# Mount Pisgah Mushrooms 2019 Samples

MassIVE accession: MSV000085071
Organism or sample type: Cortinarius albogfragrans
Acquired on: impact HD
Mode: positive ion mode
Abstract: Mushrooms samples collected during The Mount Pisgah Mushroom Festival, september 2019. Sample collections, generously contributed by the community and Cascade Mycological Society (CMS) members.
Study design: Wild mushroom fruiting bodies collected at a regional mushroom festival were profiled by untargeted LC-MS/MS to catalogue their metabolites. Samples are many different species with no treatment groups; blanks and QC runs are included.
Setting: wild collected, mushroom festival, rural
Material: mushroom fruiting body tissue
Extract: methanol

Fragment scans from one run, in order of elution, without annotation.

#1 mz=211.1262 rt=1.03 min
122.0575|2
123.0653|2
135.0674|2
136.0755|28
137.0783|2
151.1003|100
152.1044|6
165.1174|4
193.1143|12
211.1261|6

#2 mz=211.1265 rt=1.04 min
122.0577|3
123.0663|3
136.0753|31
137.0778|2
151.1002|100
152.1040|7
165.1173|4
193.1152|13
211.1262|7

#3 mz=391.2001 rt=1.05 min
116.0439|10
164.0856|11
212.1106|19
218.1736|6
230.1226|100
231.1267|14
307.1539|31
308.1578|7
355.1772|21
373.1877|9

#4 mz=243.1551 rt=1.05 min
108.0407|27
144.0576|28
151.0998|40
152.1083|15
165.1172|100
179.1338|24
195.1314|18
207.1310|33
225.1424|20
243.1544|25

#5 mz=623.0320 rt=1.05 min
331.9423|9
393.9623|16
413.9691|11
415.9675|11
455.9826|17
475.9883|19
477.9846|34
540.0035|84
558.0151|26
623.0312|100

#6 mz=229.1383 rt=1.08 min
70.0329|35
72.0498|17
86.0666|48
109.0507|8
110.0440|10
116.0443|100
117.0454|5
130.0595|6
137.0433|6
165.1219|6

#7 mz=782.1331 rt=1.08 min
144.0574|100
145.0605|13
161.0856|16
162.0889|3
622.0287|19
623.0320|3

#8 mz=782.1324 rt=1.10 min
144.0574|100
145.0607|13
161.0855|19
162.0892|3
622.0287|19
623.0316|3

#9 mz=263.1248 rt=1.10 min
70.0330|100
84.0144|7
110.0451|8
120.0547|15
143.0497|9
144.0566|71
145.0625|15
161.0849|7
218.1756|7
263.1253|10

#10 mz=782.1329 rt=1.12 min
144.0573|100
145.0607|11
161.0856|19
162.0897|3
622.0280|17
623.0309|2

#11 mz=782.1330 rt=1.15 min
144.0575|100
145.0608|12
161.0855|18
162.0887|2
622.0280|20
623.0312|3

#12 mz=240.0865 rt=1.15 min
152.0410|5
165.0498|3
166.0447|6
167.0625|14
168.0597|12
193.0692|7
194.0781|24
195.0814|4
196.0932|22
240.0860|100

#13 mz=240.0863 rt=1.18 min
144.0562|6
152.0396|5
166.0471|6
167.0645|17
168.0608|12
193.0692|7
194.0774|31
195.0798|5
196.0927|27
240.0859|100

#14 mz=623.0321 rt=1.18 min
331.9438|9
393.9637|17
413.9690|10
455.9846|15
475.9921|15
477.9854|35
540.0039|83
541.0066|9
558.0145|23
623.0320|100

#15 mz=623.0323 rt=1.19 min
331.9427|12
393.9631|18
413.9687|11
415.9662|13
455.9808|16
475.9898|17
477.9853|32
540.0034|87
558.0143|29
623.0317|100

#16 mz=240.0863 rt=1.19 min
116.0237|5
141.0463|4
166.0458|7
167.0632|20
168.0606|12
193.0689|6
194.0773|22
196.0934|23
197.0963|4
240.0862|100

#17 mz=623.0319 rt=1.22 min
393.9656|17
413.9697|14
415.9655|11
455.9825|18
475.9894|23
477.9858|33
540.0041|96
541.0064|10
558.0151|30
623.0321|100

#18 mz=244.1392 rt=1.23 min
83.0192|13
84.9984|58
101.0314|6
117.0428|6
144.0574|100
145.0594|6
152.9999|5
171.0106|6
185.0600|8
244.1384|6

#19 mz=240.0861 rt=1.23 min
141.0469|6
144.0573|10
166.0482|7
167.0642|19
168.0608|16
193.0692|14
194.0775|21
196.0919|26
218.1703|6
240.0854|100

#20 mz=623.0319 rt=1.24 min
331.9444|10
393.9632|18
413.9688|14
415.9657|16
455.9830|17
475.9901|20
477.9853|34
540.0031|93
558.0154|30
623.0314|100

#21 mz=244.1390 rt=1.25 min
83.0205|22
84.9982|100
95.0320|9
101.0301|10
127.0276|6
144.0572|88
185.0602|10
189.0329|7
199.0637|6
244.1382|14

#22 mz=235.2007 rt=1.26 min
107.0581|5
131.0594|3
133.0768|3
145.0762|3
161.1112|8
175.1295|3
187.1268|4
218.1733|100
219.1764|14
235.2010|26

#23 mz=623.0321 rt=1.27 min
331.9433|11
393.9644|24
413.9697|14
415.9674|12
455.9827|19
475.9905|21
477.9852|41
540.0045|97
558.0152|32
623.0317|100

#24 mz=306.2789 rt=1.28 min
130.9760|3
144.0574|22
161.1116|5
175.1259|3
201.1418|3
218.1727|100
219.1766|17
290.2359|13
291.2384|4
306.2794|31

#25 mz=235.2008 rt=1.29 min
130.9782|3
131.0609|4
133.0769|4
145.0782|4
161.1111|8
175.1255|3
189.1451|3
218.1733|100
219.1772|14
235.2003|22

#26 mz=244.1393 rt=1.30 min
83.0187|16
84.9984|100
101.0306|6
112.0892|3
113.9425|4
144.0578|22
144.0818|4
152.9997|4
176.9869|3
185.0611|10

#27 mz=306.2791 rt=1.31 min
133.0774|2
144.0566|14
161.1091|7
218.1736|100
219.1766|17
235.1969|3
290.2361|9
306.2792|20

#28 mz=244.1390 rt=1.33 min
83.0192|24
84.0506|6
84.9984|100
86.0328|3
86.0683|6
101.0317|8
110.0425|3
144.0585|10
154.0515|3
185.0601|12

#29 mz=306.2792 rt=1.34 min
144.0570|14
160.0534|2
161.1135|4
218.1738|100
219.1765|16
235.1977|3
290.2365|7
291.2402|2
306.2791|30

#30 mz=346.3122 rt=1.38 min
112.0856|7
161.1107|3
218.1732|100
219.1761|14
275.2334|3
346.3120|48
